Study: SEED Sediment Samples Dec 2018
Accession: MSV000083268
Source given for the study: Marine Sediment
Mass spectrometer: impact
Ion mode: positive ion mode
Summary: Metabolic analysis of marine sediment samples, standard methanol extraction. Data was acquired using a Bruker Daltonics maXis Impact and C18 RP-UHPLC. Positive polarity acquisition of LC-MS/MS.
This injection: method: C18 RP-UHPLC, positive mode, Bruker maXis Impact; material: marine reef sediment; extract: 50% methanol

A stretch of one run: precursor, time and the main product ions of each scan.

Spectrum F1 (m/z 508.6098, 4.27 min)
Minor [<20%]: m/z 89.059	133.084	144.076	177.111	189.043	207.054	221.138	233.069	251.081	277.095	321.117	393.210	405.208	437.239	449.234	481.259	493.262	506.939
Major [>20%]: m/z 506.602	508.609

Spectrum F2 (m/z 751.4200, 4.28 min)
Minor [<20%]: m/z 87.043	89.059	101.059	124.080	131.069	134.089	144.074	145.084	175.096	177.111	221.136	371.230	525.285	569.312	613.338	701.389	748.407	748.914	749.415	749.904
Major [>20%]: m/z 133.085	751.419

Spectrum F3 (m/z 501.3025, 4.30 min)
Minor [<20%]: m/z 73.028	80.054	87.043	90.063	99.043	101.059	111.072	117.089	124.079	131.070	134.088	135.090	145.085	146.092	178.115	221.139	449.233	493.257
Major [>20%]: m/z 89.059	102.067	133.085	177.112

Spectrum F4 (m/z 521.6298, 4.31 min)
Minor [<20%]: m/z 87.043	101.059	102.067	134.088	144.075	145.084	221.138	305.156	349.185	393.208	405.209	437.236	449.234	482.268
Major [>20%]: m/z 89.059	133.085	177.111	481.264	493.263

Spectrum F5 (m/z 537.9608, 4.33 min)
Minor [<20%]: m/z 89.059	133.085	144.075	177.111	189.043	221.139	233.066	277.096	405.207	437.237	449.232	481.263	493.265	525.288	526.289	535.310	535.954	536.291
Major [>20%]: m/z 537.961

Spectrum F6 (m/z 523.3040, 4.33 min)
Minor [<20%]: m/z 80.055	87.042	102.067	144.076	145.085	166.089	221.138	261.129	305.150	349.188	361.182	393.211	405.219	419.222	437.238	449.235	482.262	493.264
Major [>20%]: m/z 89.058	133.085	177.112	481.263

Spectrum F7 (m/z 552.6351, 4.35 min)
Minor [<20%]: m/z 89.059	133.085	144.076	166.088	177.111	277.096	349.181	393.202	405.209	437.233	449.235	481.261	493.263	525.287	526.293	537.288	550.627	550.964
Major [>20%]: m/z 552.634

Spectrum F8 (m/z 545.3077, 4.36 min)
Minor [<20%]: m/z 73.027	80.054	87.043	90.062	101.059	102.066	124.078	131.069	134.088	145.085	155.097	175.096	221.138	437.231	449.237	481.264	493.260	525.287	537.291
Major [>20%]: m/z 89.059	133.085	177.111

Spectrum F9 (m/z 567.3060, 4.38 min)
Minor [<20%]: m/z 73.028	89.058	133.083	144.074	177.109	210.148	221.135	233.065	277.088	405.207	437.229	481.256	493.254	525.283	537.282	565.298	565.635
Major [>20%]: m/z 567.305

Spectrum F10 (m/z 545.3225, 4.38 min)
Minor [<20%]: m/z 73.029	80.053	87.043	101.058	102.066	111.072	115.074	124.079	131.068	134.088	135.097	145.083	146.090	166.087	178.112	189.112	305.158	481.260	525.276
Major [>20%]: m/z 89.058	133.083	177.111

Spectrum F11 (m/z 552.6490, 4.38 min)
Minor [<20%]: m/z 87.043	101.056	102.064	103.074	124.078	131.069	144.073	145.084	146.088	217.100	393.204	405.209	437.229	449.233	481.258	482.258	526.290	537.284
Major [>20%]: m/z 89.058	133.083	177.111	525.282

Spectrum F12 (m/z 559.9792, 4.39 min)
Minor [<20%]: m/z 73.025	80.054	87.042	90.063	101.059	124.080	131.068	134.088	145.083	146.091	155.097	166.087	178.112	405.216	437.229	481.249	493.265	525.290
Major [>20%]: m/z 89.058	102.065	133.084	177.108

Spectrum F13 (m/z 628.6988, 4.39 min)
Minor [<20%]: m/z 87.043	101.058	102.065	124.079	145.082	155.097	175.096	189.109	233.064	459.273	525.280	569.306	582.646	582.985	587.969	589.291	626.343
Major [>20%]: m/z 89.057	133.084	177.109	581.978	582.315

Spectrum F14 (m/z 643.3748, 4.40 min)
Minor [<20%]: m/z 87.042	90.063	99.041	101.057	102.065	117.089	124.079	134.087	145.083	175.095	221.137	525.280	569.302	581.313	596.655	596.988	597.323	613.328	641.337
Major [>20%]: m/z 89.058	133.083	177.109

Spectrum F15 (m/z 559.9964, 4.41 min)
Minor [<20%]: m/z 73.027	80.052	87.042	90.061	97.100	101.059	102.065	124.078	145.078	146.090	177.108	216.129	217.131	303.173	347.210	393.190	523.306	525.280
Major [>20%]: m/z 89.058	133.084	215.125	259.152

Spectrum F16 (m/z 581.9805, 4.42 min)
Minor [<20%]: m/z 87.042	102.065	131.070	144.074	145.084	166.086	177.109	221.134	437.228	449.238	481.256	525.283	537.282	569.311	570.307	579.260	579.320	579.973	580.305
Major [>20%]: m/z 89.058	133.083	581.979

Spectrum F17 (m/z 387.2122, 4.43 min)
Minor [<20%]: m/z 73.063	83.084	90.062	98.983	102.098	107.067	124.998	143.009	146.126	169.025	244.100	387.218
Major [>20%]: m/z 89.059	101.095	145.121	187.034	243.097

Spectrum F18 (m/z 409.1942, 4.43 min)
Minor [<20%]: m/z 89.059	120.964	146.980	186.117	187.118	191.006	247.069	248.072	266.083	267.085	281.044	291.095	321.142	322.146
Major [>20%]: m/z 185.113	265.079	409.194

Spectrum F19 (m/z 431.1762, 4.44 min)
Minor [<20%]: m/z 124.936	142.947	185.113	287.062	288.066
Major [>20%]: m/z 431.176

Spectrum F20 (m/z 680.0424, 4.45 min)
Minor [<20%]: m/z 101.058	131.070	144.074	409.191	432.183	481.265	525.284	537.282	569.310	613.333	625.344	678.045	678.363
Major [>20%]: m/z 89.059	133.085	177.111	393.207	425.160	431.173	437.235	657.355	680.039

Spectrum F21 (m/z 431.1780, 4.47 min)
Minor [<20%]: m/z 124.936	142.946	185.113	186.117	287.063	288.065
Major [>20%]: m/z 431.178

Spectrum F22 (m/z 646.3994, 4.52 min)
Minor [<20%]: m/z 89.059	133.084	134.086	177.111	216.130	241.144	259.154	303.178	347.205	391.230	393.208	481.269	611.357	626.005	633.854	643.099	643.344	643.605	644.853
Major [>20%]: m/z 215.127	644.353	644.602

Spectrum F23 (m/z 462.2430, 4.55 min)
Minor [<20%]: m/z 137.130	148.037	199.132	201.109	202.108	448.226	460.318	462.238
Major [>20%]: m/z 459.255	460.261

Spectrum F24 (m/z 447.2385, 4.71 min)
Minor [<20%]: m/z 121.074	133.084	197.120	216.130	233.068	361.211
Major [>20%]: m/z 215.127	447.238

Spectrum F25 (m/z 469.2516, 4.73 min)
Minor [<20%]: m/z 89.059	97.100	99.042	107.087	125.094	133.086	144.076	177.109	196.086	197.123	216.131	255.117	259.117	281.130	317.177	349.182	361.198	405.227	449.254	467.218
Major [>20%]: m/z 215.127	469.250

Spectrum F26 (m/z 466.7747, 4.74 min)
Minor [<20%]: m/z 89.058	99.042	119.084	125.094	135.079	197.117	199.133	216.131	237.105	317.176	339.188
Major [>20%]: m/z 215.126

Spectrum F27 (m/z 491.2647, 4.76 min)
Minor [<20%]: m/z 89.057	125.095	133.086	171.097	197.113	199.132	215.126	216.131	255.116	259.154	265.081	275.209	277.094	281.132	295.164	341.183	342.182	393.213	405.232	427.240	471.268
Major [>20%]: m/z 491.263

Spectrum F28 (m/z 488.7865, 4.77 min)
Minor [<20%]: m/z 89.058	113.063	121.075	133.087	177.112	185.118	197.118	207.111	216.132	259.151	295.165	342.200
Major [>20%]: m/z 215.127	265.081	341.184

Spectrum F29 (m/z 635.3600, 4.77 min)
Minor [<20%]: m/z 89.061	133.085	178.053	199.132	200.135	215.126	255.118	301.192	481.263	584.349	602.351	632.356	633.398
Major [>20%]: m/z 635.361

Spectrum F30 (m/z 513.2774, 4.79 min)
Minor [<20%]: m/z 89.060	133.085	144.077	197.115	216.130	287.061	405.228	493.280	511.275
Major [>20%]: m/z 215.128	513.277

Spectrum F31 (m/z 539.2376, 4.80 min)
Minor [<20%]: m/z 148.041	150.025	154.157	166.047	178.049	208.171	221.042	238.072	302.174	319.205	355.201	356.187	373.209	374.194	521.223	535.788	536.796	537.295	539.236
Major [>20%]: m/z 137.132	149.022	536.294

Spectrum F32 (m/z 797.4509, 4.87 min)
Minor [<20%]: m/z 139.112	229.143	795.439	795.502
Major [>20%]: m/z 797.451

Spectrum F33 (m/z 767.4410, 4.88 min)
Minor [<20%]: m/z 89.058	133.084	153.090	166.089	177.111	199.133	200.136	215.126	216.124	255.120	259.158	613.347	733.390	764.441	765.427
Major [>20%]: m/z 767.439

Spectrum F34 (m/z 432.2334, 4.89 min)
Minor [<20%]: m/z 97.063	145.019	161.062	199.135	209.043	229.150	337.672	412.235
Major [>20%]: m/z 207.053	432.233

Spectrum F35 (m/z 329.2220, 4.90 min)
Minor [<20%]: m/z 77.038	81.069	95.085	106.037	109.102	122.059	123.061	134.059	138.134	154.157	155.160	207.184	208.167	258.184	259.188	275.210	329.223
Major [>20%]: m/z 105.033	137.131

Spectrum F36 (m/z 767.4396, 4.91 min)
Minor [<20%]: m/z 89.062	121.076	133.085	177.112	199.131	215.127	351.212	764.425	765.424
Major [>20%]: m/z 767.439

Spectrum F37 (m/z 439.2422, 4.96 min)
Minor [<20%]: m/z 89.060	109.097	133.085	200.139	437.232
Major [>20%]: m/z 199.133	439.242

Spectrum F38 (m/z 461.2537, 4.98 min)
Minor [<20%]: m/z 89.059	109.100	148.039	149.022	200.138	458.745
Major [>20%]: m/z 199.133	461.254

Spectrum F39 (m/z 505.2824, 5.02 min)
Minor [<20%]: m/z 89.060	109.100	133.083	200.136	281.045	299.066	381.139	502.272
Major [>20%]: m/z 199.132	505.282

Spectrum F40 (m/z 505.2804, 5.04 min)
Minor [<20%]: m/z 109.100	200.136	299.058	299.124	482.259	502.265	503.216
Major [>20%]: m/z 199.132	505.281

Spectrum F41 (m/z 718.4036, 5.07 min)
Minor [<20%]: m/z 89.058	109.099	127.076	133.085	167.083	177.113	225.146	649.379	674.382	715.400	715.898
Major [>20%]: m/z 199.131	718.406

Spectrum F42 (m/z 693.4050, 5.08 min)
Minor [<20%]: m/z 89.060	177.113	199.130	211.137	213.149	214.148	690.396	691.389
Major [>20%]: m/z 693.404

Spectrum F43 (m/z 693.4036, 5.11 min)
Minor [<20%]: m/z 89.058	133.103	199.129	200.131	213.148	214.150	672.699	691.386
Major [>20%]: m/z 693.403

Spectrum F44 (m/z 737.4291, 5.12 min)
Minor [<20%]: m/z 80.948	87.043	133.085	197.115	197.149	199.129	200.136	213.147	734.438	735.404
Major [>20%]: m/z 737.430

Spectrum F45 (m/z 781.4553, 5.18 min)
Minor [<20%]: m/z 133.098	199.133	213.149	339.196	445.212	467.191	468.208	779.439
Major [>20%]: m/z 781.455

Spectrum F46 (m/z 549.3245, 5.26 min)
Minor [<20%]: m/z 134.081	149.024	547.348
Major [>20%]: m/z 549.325

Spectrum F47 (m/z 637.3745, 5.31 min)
Minor [<20%]: m/z 133.083	134.082	157.123	177.113	409.206	635.395	635.671	635.864
Major [>20%]: m/z 637.375

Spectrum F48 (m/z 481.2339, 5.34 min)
Minor [<20%]: m/z 95.084	135.043	138.134	148.038	150.026	154.158	164.042	167.052	178.050	180.066	284.164	285.165	302.176	303.178	316.190	449.201	463.224
Major [>20%]: m/z 137.131	149.023	163.038	166.048	481.232

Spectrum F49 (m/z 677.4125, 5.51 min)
Minor [<20%]: m/z 133.084	244.155	350.196	509.368	603.358	674.393	674.874	675.390
Major [>20%]: m/z 677.410

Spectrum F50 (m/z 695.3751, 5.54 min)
Minor [<20%]: m/z 89.059	241.178	693.398
Major [>20%]: m/z 695.379

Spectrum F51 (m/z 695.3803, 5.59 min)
Minor [<20%]: m/z 215.126	692.398	693.408
Major [>20%]: m/z 695.378

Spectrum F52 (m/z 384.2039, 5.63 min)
Minor [<20%]: m/z 81.069	95.084	121.027	130.028	133.028	135.116	150.025	154.158	165.064	167.052	225.106	255.139	283.182	285.169	296.055	301.189	314.066
Major [>20%]: m/z 137.132	148.038	149.023	166.049	284.164

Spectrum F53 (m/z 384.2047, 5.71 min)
Minor [<20%]: m/z 95.084	115.085	121.028	133.028	137.133	150.025	175.013	255.140	275.063	285.169	296.055	314.064
Major [>20%]: m/z 148.037	149.023	166.048	284.165

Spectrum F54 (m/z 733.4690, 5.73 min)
Minor [<20%]: m/z 133.086	153.085	319.221	323.258	324.261	553.290	730.440	731.451
Major [>20%]: m/z 733.469

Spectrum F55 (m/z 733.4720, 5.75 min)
Minor [<20%]: m/z 89.058	319.229	323.260	730.441
Major [>20%]: m/z 731.453	733.472

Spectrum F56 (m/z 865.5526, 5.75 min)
Minor [<20%]: m/z 133.085	323.260	324.265	823.359	824.363	827.339	828.337	833.341	845.337	846.341	861.512	862.529	863.532
Major [>20%]: m/z 865.551

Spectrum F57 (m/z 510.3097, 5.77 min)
Minor [<20%]: m/z 95.084	99.078	105.032	121.100	124.936	135.118	168.940	183.063	183.139	261.225	279.229	287.062	323.258	324.259	471.189	481.259	508.298	508.800
Major [>20%]: m/z 510.307

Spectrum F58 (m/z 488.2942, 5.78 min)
Minor [<20%]: m/z 81.069	125.100	133.100	135.115	185.114	261.222	279.232	324.258	485.295	486.268	486.781
Major [>20%]: m/z 265.081	323.258	488.295

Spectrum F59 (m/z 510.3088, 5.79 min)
Minor [<20%]: m/z 97.102	113.095	135.114	153.127	183.139	279.223	287.063	507.795	508.292	508.794
Major [>20%]: m/z 323.258	510.308

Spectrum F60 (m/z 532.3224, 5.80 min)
Minor [<20%]: m/z 79.055	85.097	177.122	215.125	279.233	323.257	324.262	337.233	375.196	529.824	530.302	530.812
Major [>20%]: m/z 532.322

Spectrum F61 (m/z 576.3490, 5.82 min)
Minor [<20%]: m/z 133.087	166.089	215.129	279.234	323.256	325.272	573.826	574.331	574.832
Major [>20%]: m/z 576.351

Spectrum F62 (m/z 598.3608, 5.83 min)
Minor [<20%]: m/z 89.061	199.136	279.228	284.164	323.259	430.213	583.371	596.351	596.844
Major [>20%]: m/z 598.362

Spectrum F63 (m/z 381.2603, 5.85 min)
Minor [<20%]: m/z 95.084	121.060	137.132	149.022	172.068	173.078	174.082
Major [>20%]: m/z 171.061	381.261
